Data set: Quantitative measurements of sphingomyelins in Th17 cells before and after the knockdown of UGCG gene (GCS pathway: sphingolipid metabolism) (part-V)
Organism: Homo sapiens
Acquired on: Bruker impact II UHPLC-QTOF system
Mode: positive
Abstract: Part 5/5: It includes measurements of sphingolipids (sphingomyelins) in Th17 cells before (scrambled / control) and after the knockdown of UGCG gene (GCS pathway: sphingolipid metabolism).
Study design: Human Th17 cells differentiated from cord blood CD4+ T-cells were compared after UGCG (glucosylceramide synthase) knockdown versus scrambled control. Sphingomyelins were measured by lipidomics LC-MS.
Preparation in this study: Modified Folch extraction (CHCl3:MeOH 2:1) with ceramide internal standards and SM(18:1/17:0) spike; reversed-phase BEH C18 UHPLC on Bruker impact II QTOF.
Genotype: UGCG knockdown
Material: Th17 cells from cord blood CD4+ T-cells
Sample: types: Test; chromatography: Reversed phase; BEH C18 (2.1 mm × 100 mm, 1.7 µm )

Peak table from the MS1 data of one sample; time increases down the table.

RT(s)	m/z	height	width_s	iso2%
349	707.863	8.4e2	3	-
349	905.448	8.4e2	7	-
349	707.927	8.3e2	2	-
349	731.601	8.2e2	5	-
349	728.845	7.7e2	4	-
349	714.172	7.6e2	6	-
349	748.988	7.4e2	3	-
350	878.432	4.1e3	10	-
350	868.402	2.3e3	11	79
350	902.396	2.2e3	10	94
350	922.452	2.1e3	11	-
350	732.264	1.8e3	8	-
350	853.483	1.5e3	9	-
350	732.801	1.5e3	7	-
350	733.716	1.3e3	8	-
350	732.198	1.2e3	5	-
350	895.369	1.2e3	9	-
350	732.164	1.2e3	3	-
350	733.144	1.1e3	8	-
350	733.096	1.1e3	3	-
350	691.545	1.0e3	2	-
350	732.002	9.0e2	4	-
350	733.985	8.7e2	3	-
350	784.504	8.5e2	6	-
350	734.829	8.3e2	3	-
350	735.030	7.9e2	8	-
350	492.473	2.4e3	4	-
350	409.379	1.8e3	3	-
350	580.489	1.6e3	4	-
350	732.888	1.5e3	4	-
350	849.607	1.4e3	10	-
350	532.466	1.4e3	3	-
350	854.469	1.3e3	7	-
350	368.421	9.2e2	3	-
350	814.530	8.5e2	6	-
350	974.465	8.4e2	10	-
350	894.417	7.9e2	10	-
351	872.622	9.3e2	8	-
351	841.494	9.0e2	8	-
351	710.507	8.3e2	5	-
351	792.583	2.7e3	7	-
351	727.035	1.6e3	3	-
351	733.643	7.8e2	9	-
352	678.538	2.1e3	5	-
352	657.400	2.0e3	4	62
352	828.457	1.9e3	9	-
352	875.417	1.5e3	4	-
352	901.463	1.3e3	5	-
352	554.453	1.3e3	4	-
352	502.494	1.2e3	4	-
352	877.500	4.3e3	5	30
352	849.452	1.9e3	5	72
352	753.050	1.7e3	4	-
352	746.023	1.6e3	2	-
352	873.416	1.5e3	5	-
352	704.435	1.5e3	2	-
352	920.382	1.4e3	10	-
352	811.499	1.4e3	6	-
352	804.488	1.3e3	7	-
352	865.387	1.2e3	4	-
352	841.421	1.2e3	4	-
352	832.473	1.1e3	4	-
352	863.390	1.0e3	3	-
352	704.009	9.9e2	9	-
352	929.511	9.8e2	5	-
352	699.161	9.6e2	4	-
352	374.270	9.2e2	3	-
352	783.512	8.5e2	6	-
352	625.515	8.1e2	3	-
352	760.214	7.9e2	13	-
352	705.779	7.6e2	4	-
353	788.515	5.1e3	5	19
353	809.513	3.7e3	5	-
353	917.522	2.5e3	11	-
353	823.450	1.9e3	6	86
353	825.507	1.3e3	3	-
353	664.455	1.1e3	25	-
353	839.424	1.1e3	5	-
353	866.510	1.1e3	3	-
353	703.858	9.7e2	4	-
353	726.054	9.3e2	2	-
353	703.208	9.2e2	5	-
353	638.265	5.8e3	4	36
353	729.584	5.1e3	6	28
353	824.530	4.3e3	12	-
353	740.043	4.1e3	5	-
353	932.491	3.8e3	11	27
353	874.548	2.3e3	10	-
353	733.421	1.3e3	3	-
353	703.883	1.1e3	3	-
353	778.473	1.1e3	4	-
353	918.384	1.1e3	10	-
353	802.439	1.1e3	7	-
353	931.520	1.0e3	5	-
353	751.564	9.2e2	3	-
353	733.679	7.7e2	4	-
353	902.468	7.7e2	5	-
353	850.507	7.6e2	8	-
354	590.594	2.7e3	5	-
354	774.536	2.7e3	5	-
